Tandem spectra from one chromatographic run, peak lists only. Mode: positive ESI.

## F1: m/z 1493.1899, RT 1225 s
714.7789 3
731.6959 30
732.7177 47
733.7574 21
746.7847 3
760.6742 36
761.6792 67
762.6646 37
774.6896 5
775.7607 8
776.8066 4
943.7494 43
944.7659 100
945.7625 67

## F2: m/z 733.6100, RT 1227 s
125.0002 2
184.0739 100
185.0775 24
186.0783 10

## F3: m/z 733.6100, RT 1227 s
184.0608 100
185.0638 29
186.0317 11
715.6401 14

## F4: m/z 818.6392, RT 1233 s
184.0429 66
504.4548 13
505.4021 12
506.3492 12
526.3481 8
552.3110 6
633.6347 4
675.8370 20
676.8444 31
677.6063 11
690.2306 7
759.5682 48
760.6677 100
801.6351 4

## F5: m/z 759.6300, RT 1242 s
184.0550 100
185.0695 29
186.1456 12
741.7451 22

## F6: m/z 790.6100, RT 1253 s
125.0003 4
184.0739 100
185.0775 42
186.0783 39
187.0816 9

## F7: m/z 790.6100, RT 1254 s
184.0764 100
185.0833 45
186.0538 32
187.0521 9

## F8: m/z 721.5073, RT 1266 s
184.0399 100
185.0754 12
186.0785 5
551.4460 3
575.5821 6
578.7228 3
580.3439 7
597.6449 17
663.5369 5
677.9139 2
700.0574 2
703.2944 6
704.5516 3

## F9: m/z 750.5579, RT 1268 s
125.0001 4
146.9823 11
184.0739 100
185.0775 25
186.0781 9
387.2909 4
604.5387 3
626.5219 5

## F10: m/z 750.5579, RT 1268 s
184.0590 100
185.0764 18
364.2634 18
387.3710 7
390.3107 12
392.3625 9
609.6694 4
625.5909 89
626.5882 71
651.7166 5
663.5165 11
706.6720 10
707.5592 9
732.6036 9

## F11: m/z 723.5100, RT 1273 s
95.0854 7
120.9661 38
146.9820 21
184.0738 77
185.0767 24
186.0781 33
388.1059 5
461.5332 5
523.2989 5
598.5499 6
603.5349 100
625.5179 82
648.6472 6
657.3948 5

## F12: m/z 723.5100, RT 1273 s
184.0811 3
598.6813 4
599.5880 8
603.6178 10
625.6144 100
663.6210 3
664.6251 8
705.6059 5
706.6357 3

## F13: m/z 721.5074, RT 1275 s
124.9998 3
184.0737 100
185.0773 26
186.0781 16

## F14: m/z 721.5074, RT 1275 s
184.0246 100
185.1390 32
186.0406 14
479.4520 8
480.4540 5
481.4677 3
482.4711 2
597.7256 2
703.6763 2

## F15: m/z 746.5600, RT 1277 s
184.0768 73
185.0880 11
186.0736 2
603.6537 11
604.6722 17
605.6502 100
727.7720 2
728.7959 6

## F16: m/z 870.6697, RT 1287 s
108.9757 6
184.0737 100
272.0565 6
303.7134 5
308.0068 18
354.8871 5
362.9654 5
497.8680 5
595.7731 5
693.8231 6
780.0760 6

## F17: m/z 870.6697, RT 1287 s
490.4753 8
810.6241 2
811.7078 14
812.7661 100
852.5195 4

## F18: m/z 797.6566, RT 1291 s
184.0502 100
185.0150 8
186.0263 3
737.5319 8
738.5450 6
779.7598 12

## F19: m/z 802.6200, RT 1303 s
184.0974 100
185.0326 15
660.6317 2
677.6454 12
678.6418 8
743.6279 2
758.6437 11
759.6118 5
773.0985 3

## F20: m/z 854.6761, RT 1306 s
198.1883 10
464.3545 9
490.4163 12
492.4044 30
520.3827 15
522.7118 12
629.7441 13
794.2844 20
795.7063 37
796.7979 100
818.8610 22
822.6917 11
836.6833 30
837.7641 39

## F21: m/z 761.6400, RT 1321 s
184.0464 100
185.0399 28
186.0807 13
742.8294 3
743.7148 20

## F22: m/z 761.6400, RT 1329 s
184.0716 100
185.0560 28
186.1256 8
742.8650 3
743.8427 18

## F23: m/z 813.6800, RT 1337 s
184.0275 100
185.0570 20
186.0501 5
794.7347 12
795.7726 16

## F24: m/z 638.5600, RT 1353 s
283.3007 10
311.3209 14
337.3350 8
338.3124 15
339.3168 15
340.3009 17
341.2969 13
601.6594 3
603.5609 100
620.6976 11
621.5911 100

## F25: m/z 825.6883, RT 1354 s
184.0374 100
185.0058 5
642.5887 2
765.6392 10
766.6066 18
795.4934 4
796.3514 3
807.7343 17
825.6882 7

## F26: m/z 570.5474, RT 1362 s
121.0583 1
135.1393 1
137.0968 1
149.1024 1
207.2102 1
225.2251 7
254.2805 3
272.2706 14
299.2650 8
328.3372 3
496.5312 1
553.4442 1
570.5432 100

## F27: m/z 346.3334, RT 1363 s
81.1157 8
95.1246 9
96.1057 6
97.1182 8
99.1189 6
121.1191 18
135.1163 19
136.1495 4
144.1772 4
149.1698 10
253.3021 7
271.3205 13
272.3351 100
328.3986 5

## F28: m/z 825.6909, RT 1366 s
184.0510 100
185.0617 2
642.7383 2
765.7045 9
766.6886 23
807.7950 22

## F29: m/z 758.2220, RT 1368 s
147.0662 6
149.0453 27
184.0739 100
221.0851 19
225.0437 13
239.0956 8
281.0518 38
285.0104 7
299.0626 33
341.0188 28
344.9775 8
355.0710 18
359.0295 23
415.0379 22

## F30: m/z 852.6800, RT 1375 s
184.0659 100
185.0683 18
186.0528 5
565.5294 2
792.6501 20
793.6939 28
809.7125 2
822.4393 2

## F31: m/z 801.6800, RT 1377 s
184.0383 100
185.0292 16
186.0131 3
782.7363 13
783.7330 9

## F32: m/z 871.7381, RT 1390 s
493.3311 6
633.4675 13
687.6771 15
688.6505 100
689.7261 12
748.7063 5
812.0928 48
812.7365 67
813.6443 79
835.9872 10
836.8265 11
842.6978 9
853.4808 21
854.4849 8

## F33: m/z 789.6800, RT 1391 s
184.0897 100
185.0302 16
186.0322 2
770.7128 16
771.7317 7

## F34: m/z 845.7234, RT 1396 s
184.0257 14
517.7214 7
521.6159 14
530.0907 16
531.0496 31
630.6354 27
631.6249 12
806.9862 11
809.8391 6
816.0635 48
816.7029 26
827.6688 22
836.3963 100
837.1121 57

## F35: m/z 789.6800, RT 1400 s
184.0667 100
185.0306 16
186.1065 3
770.6783 17
771.6987 8

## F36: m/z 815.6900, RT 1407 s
184.0318 100
185.0339 28
186.0663 9
796.8214 3
797.7462 30

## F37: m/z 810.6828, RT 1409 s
125.0004 3
146.9821 14
184.0737 100
185.0774 4
262.2539 7
263.2566 6
264.2701 4
278.2834 3
626.5846 52
627.5892 56
750.5792 20
751.5821 30

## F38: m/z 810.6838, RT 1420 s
125.0001 3
146.9820 10
184.0737 100
185.0770 3
262.2536 6
264.2692 6
626.5844 31
627.5900 33
750.5773 13
751.5833 14

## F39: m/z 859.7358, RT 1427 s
104.1077 4
133.1032 2
184.0739 100
185.0756 3
377.3982 3
385.2751 16
386.2786 16
474.3744 4
475.3752 6
542.3382 3
585.4328 3
600.6128 5
619.6149 2
841.6171 3

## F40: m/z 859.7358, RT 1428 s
184.0342 11
385.3035 16
386.2214 16
474.4069 100
475.4930 95
799.6497 19
800.6465 14
823.7587 19
824.8320 8
829.8661 64
830.7908 12
841.6760 90
842.6632 12
850.4232 19

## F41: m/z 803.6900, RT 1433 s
184.0367 100
185.0469 16
186.0708 2
784.8055 12
785.8199 7
803.6828 4

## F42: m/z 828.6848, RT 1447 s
184.0390 100
566.4461 2
768.6260 15
769.6435 7
798.4368 2
799.3935 7
810.7215 4

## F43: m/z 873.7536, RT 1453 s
599.4707 21
635.5045 43
680.8857 17
690.0217 17
690.7557 28
735.5607 16
814.6573 33
815.7294 35
837.6740 39
838.7316 26
844.7479 22
855.2098 35
855.9109 100
856.6401 48

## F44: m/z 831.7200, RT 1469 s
184.0536 100
185.0581 23
186.0613 9
771.5900 2
772.6382 3
813.0695 4
813.7805 32

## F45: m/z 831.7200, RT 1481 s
184.0597 100
185.0423 20
186.0808 6
772.7753 2
812.9456 4
813.8159 23

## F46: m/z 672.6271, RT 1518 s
672.1337 1
672.1867 1
672.2399 1
672.2921 1
672.3448 1
672.3966 1
672.4507 1
672.6297 100
672.8182 1

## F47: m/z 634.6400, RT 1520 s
252.2697 11
253.2730 13
254.2763 4
264.2694 79
265.2726 100
266.2754 28
282.2801 18
283.2835 24
284.2857 8
368.3900 6
369.3933 4
615.6277 2
616.6387 12
634.6473 5

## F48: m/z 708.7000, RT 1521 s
311.2935 5
411.4392 16
578.4099 7
632.7808 47
647.9186 5
648.8329 9
650.7093 100
651.8483 7
663.5002 65
672.5697 7
673.4956 13
681.7702 8
690.6185 99
691.5303 51

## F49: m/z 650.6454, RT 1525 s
282.3541 2
591.3958 2
614.8008 3
632.7285 100
633.4724 7

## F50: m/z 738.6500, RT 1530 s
437.4828 29
438.4706 58
439.4558 88
440.4606 100
441.4347 69
463.4564 17
464.4627 47
465.4415 44
492.4943 19
493.4710 20
549.5176 19
576.5826 26
577.5856 49
721.7195 39

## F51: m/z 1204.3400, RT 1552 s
281.0029 45
281.9972 16
341.0222 35
355.0717 85
356.0712 34
357.0470 23
429.0853 100
430.0824 67
431.0579 57
503.0914 49
504.1799 30
505.1432 28
1186.0332 16
1187.2296 33

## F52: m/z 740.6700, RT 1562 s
310.3111 15
320.3317 11
338.3430 25
439.3783 11
440.3822 29
441.3853 21
466.3984 17
467.4019 14
495.4325 12
550.4932 12
551.4955 19
579.5264 16
704.6933 25
722.7035 100

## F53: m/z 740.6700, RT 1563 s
439.4759 17
440.4674 39
441.4470 27
466.4999 22
467.4612 21
494.5071 12
495.5011 14
523.5102 10
550.5768 11
551.5723 17
579.5814 16
704.7433 10
722.7975 100
723.7048 17

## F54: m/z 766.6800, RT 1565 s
466.4515 22
467.4847 63
468.4414 100
469.4241 55
491.4475 19
492.4682 46
493.4431 30
520.4615 19
521.4502 16
548.4976 22
549.5034 19
576.5482 47
577.5164 42
749.6862 20

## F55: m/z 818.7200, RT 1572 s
518.4902 4
519.5063 11
520.4995 25
521.4963 24
522.4920 4
523.4874 4
599.5693 4
600.5811 16
601.5577 26
603.5944 3
783.7562 8
800.9466 8
801.7455 100
802.4360 3

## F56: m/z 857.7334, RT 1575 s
523.4224 12
537.5336 20
538.5416 34
573.4849 26
575.5598 13
579.6548 19
599.5679 12
600.5699 16
601.5366 29
797.7715 29
815.7510 19
839.0930 26
839.9423 81
840.8892 100

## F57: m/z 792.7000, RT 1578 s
494.5289 17
495.5095 32
496.5038 52
497.4884 35
518.4706 27
519.4973 25
546.5042 17
547.5036 21
574.5687 15
575.5543 28
577.5794 16
757.7554 32
774.8029 27
775.7688 100

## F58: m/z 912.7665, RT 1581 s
277.2154 2
599.6611 3
601.5361 100
613.4660 5
615.5328 3
877.7799 6
894.7764 7
895.8075 71

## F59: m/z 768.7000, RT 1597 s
467.5255 48
468.4994 100
469.4777 44
493.5437 26
494.4992 62
495.4894 42
522.5491 37
523.5589 26
550.5845 39
551.5706 25
578.6303 45
579.6110 35
750.8378 47
751.7651 23

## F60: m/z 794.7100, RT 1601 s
493.4995 20
494.5168 40
495.5264 66
496.4866 100
497.4570 41
519.5249 20
520.5079 46
521.4635 25
547.5477 18
548.5413 44
549.5108 22
576.5780 52
577.5484 27
776.7709 20

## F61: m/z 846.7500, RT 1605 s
546.5918 9
547.5516 24
548.5187 45
549.4715 29
573.5446 6
574.5369 16
575.5303 11
599.5850 9
600.5576 29
601.5229 23
602.5477 7
811.7594 7
828.8494 62
829.7344 100

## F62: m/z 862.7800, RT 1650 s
561.5737 12
562.5557 37
563.5475 48
564.5577 57
565.5423 51
576.5706 24
577.5800 22
588.5563 34
589.5657 35
602.5731 43
603.5612 47
827.8338 14
844.9241 21
845.8451 100

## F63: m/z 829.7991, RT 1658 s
523.5859 43
524.5289 6
570.6295 100
571.4659 13
812.8481 6

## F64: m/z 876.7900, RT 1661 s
575.6642 41
576.6380 100
577.5806 74
578.5535 49
579.5380 26
601.6423 24
602.6293 72
603.5879 48
604.5570 31
605.5710 18
840.8588 6
841.9360 7
858.8701 48
859.8260 62

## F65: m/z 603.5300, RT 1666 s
246.3086 20
263.3149 58
266.3262 50
320.3767 100
321.3805 52
322.3950 17
339.3701 61
340.3738 33
510.6047 21
528.5967 83
529.5883 39
546.5936 89
547.5897 25
584.6130 22

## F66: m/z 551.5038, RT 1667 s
123.1377 11
137.0883 11
151.1385 7
211.2049 7
221.2550 11
238.2592 5
239.2410 100
265.2838 6
266.2748 7
267.2823 4
495.1704 5

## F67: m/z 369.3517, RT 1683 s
135.1087 56
147.1201 49
149.1422 37
161.1334 59
189.1577 51
203.1679 48
215.2154 38
233.1933 58
243.1960 100
257.2082 57
259.2525 53
273.2468 39
287.3056 53
369.3560 94

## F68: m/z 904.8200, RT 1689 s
603.7338 36
604.6667 100
605.5703 75
606.3749 2
886.9753 10
887.9536 23

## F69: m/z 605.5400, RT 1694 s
266.3215 100
267.3115 18
319.3235 11
320.3392 12
321.3372 24
322.3734 26
323.3753 5
339.3852 22
340.3673 29
341.3336 15
512.6583 5
530.5780 32
531.5383 9
548.6064 8

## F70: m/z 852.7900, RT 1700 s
549.5563 3
550.5519 8
551.5729 30
552.5765 76
553.5454 69
554.2169 2
577.5901 23
578.5959 80
579.5629 100
580.5488 5
581.5898 5
606.6210 3
607.6574 4
835.8646 20

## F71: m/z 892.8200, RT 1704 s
578.5306 10
579.5587 10
590.5999 13
591.5834 42
592.5926 100
593.5495 93
594.5705 13
595.5837 11
603.5881 14
604.5635 48
605.5634 47
618.5938 11
619.5927 11
875.8523 28

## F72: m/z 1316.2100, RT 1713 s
557.2341 21
670.7723 22
850.8547 28
997.5317 22
1010.8809 34
1016.0561 16
1070.1364 13
1254.3805 22
1262.7144 15
1267.8038 16
1283.9712 14
1298.2850 100
1299.3219 20
1308.0674 20

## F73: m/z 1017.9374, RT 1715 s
243.2275 2
287.3533 2
367.4419 2
369.3392 100
369.9521 3
493.5049 9
565.5462 8
647.6473 27
649.6662 61
661.6434 3
729.7039 5
737.7878 4

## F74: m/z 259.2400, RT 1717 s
95.0923 18
133.0669 41
135.0877 18
147.0906 84
149.1042 29
161.1210 33
163.1482 27
175.2179 43
177.1552 21
189.1566 47
203.1623 100
217.1616 18
231.2021 16
259.2361 39

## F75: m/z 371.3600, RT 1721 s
135.1112 44
136.1450 39
148.1589 39
162.1756 43
190.1734 42
234.2237 50
244.2208 100
245.2130 60
258.2431 52
259.2346 56
260.2490 58
261.2617 41
288.3008 49
289.2531 48

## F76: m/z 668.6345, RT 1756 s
283.2201 44
311.2916 53
312.3470 6
360.1925 2
369.3753 100
471.4440 2
483.3599 4
611.2975 3
625.6240 2
650.6663 22
651.5178 4
668.6248 63

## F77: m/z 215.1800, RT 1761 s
81.1165 7
105.1010 30
107.1277 23
119.0749 44
123.0986 4
131.0984 10
133.0915 66
135.1745 16
145.0498 46
147.1305 25
159.1470 100
173.1193 36
187.1305 67
197.1067 7

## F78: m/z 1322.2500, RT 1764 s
573.5974 10
604.6115 12
953.7725 10
1038.8329 13
1040.0365 19
1109.5638 11
1262.4578 28
1263.9535 15
1286.0970 15
1286.7480 13
1296.0626 19
1304.1732 100
1305.0929 20
1310.5470 13

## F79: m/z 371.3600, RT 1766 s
135.1491 47
148.1512 43
162.1585 53
190.2102 44
204.2525 47
216.2098 46
234.2830 61
244.2512 100
245.2462 59
258.2680 55
259.2508 62
260.2558 59
288.2882 46
289.3023 51

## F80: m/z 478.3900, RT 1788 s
337.2460 6
347.2737 7
391.2258 7
393.0242 12
417.4642 8
418.2282 14
419.1499 18
420.1466 9
421.2543 12
443.1956 14
459.4021 10
460.3648 48
461.2448 54
478.3942 100

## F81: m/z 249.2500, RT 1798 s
118.1232 27
132.1162 100
203.2041 2
231.1779 11

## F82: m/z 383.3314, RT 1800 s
157.0731 1
163.1540 1
247.1735 1
253.0586 2
295.0974 3
301.1388 1
309.2402 1
323.1972 3
325.1562 2
327.1281 3
337.2043 1
347.0892 1
365.2851 13
383.3332 100

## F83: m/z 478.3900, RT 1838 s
347.1907 11
391.1889 13
392.9572 23
418.2155 30
419.1428 30
420.1713 21
421.1710 25
435.2321 14
437.1335 13
442.3924 18
443.2070 23
459.3263 20
460.4725 80
461.2749 100

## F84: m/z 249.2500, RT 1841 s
118.0827 31
132.1093 100
189.1678 3
203.1057 2
231.1362 12

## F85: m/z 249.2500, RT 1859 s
118.1026 28
132.1361 100
189.0970 3
207.0837 2
231.1637 11

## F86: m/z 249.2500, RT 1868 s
118.0877 26
132.1019 100
203.1706 2
231.0917 11

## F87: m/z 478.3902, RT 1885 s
391.1833 10
393.1645 12
394.0390 8
417.4362 9
418.2066 28
419.1295 27
420.1730 17
421.2360 15
433.3541 9
434.2912 8
435.1489 9
443.2677 19
460.3437 65
461.2418 100

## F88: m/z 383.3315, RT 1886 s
123.0418 7
157.1888 8
163.1399 8
239.1685 8
247.2776 13
253.2241 15
271.2234 7
295.1563 14
301.1827 9
323.2645 23
325.2661 9
327.2148 21
365.2805 100
366.2458 7

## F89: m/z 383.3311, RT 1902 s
123.0895 8
137.0398 7
157.0821 14
163.1451 11
239.1399 8
247.2463 13
253.1393 16
295.1233 15
301.2891 10
323.2053 27
325.2154 10
327.0844 26
365.2688 100
366.1861 8

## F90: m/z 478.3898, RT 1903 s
391.3187 9
393.0593 15
418.2569 21
419.1483 18
420.1409 14
421.1614 14
433.2557 8
437.0492 9
442.1706 10
443.1843 20
460.3315 41
461.2301 64
469.5225 8
478.3962 100

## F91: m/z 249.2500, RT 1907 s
118.1218 28
132.1649 100
189.1051 2
231.1802 11

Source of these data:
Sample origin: Homo sapiens
MS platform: LTQ Velos ETD
Sample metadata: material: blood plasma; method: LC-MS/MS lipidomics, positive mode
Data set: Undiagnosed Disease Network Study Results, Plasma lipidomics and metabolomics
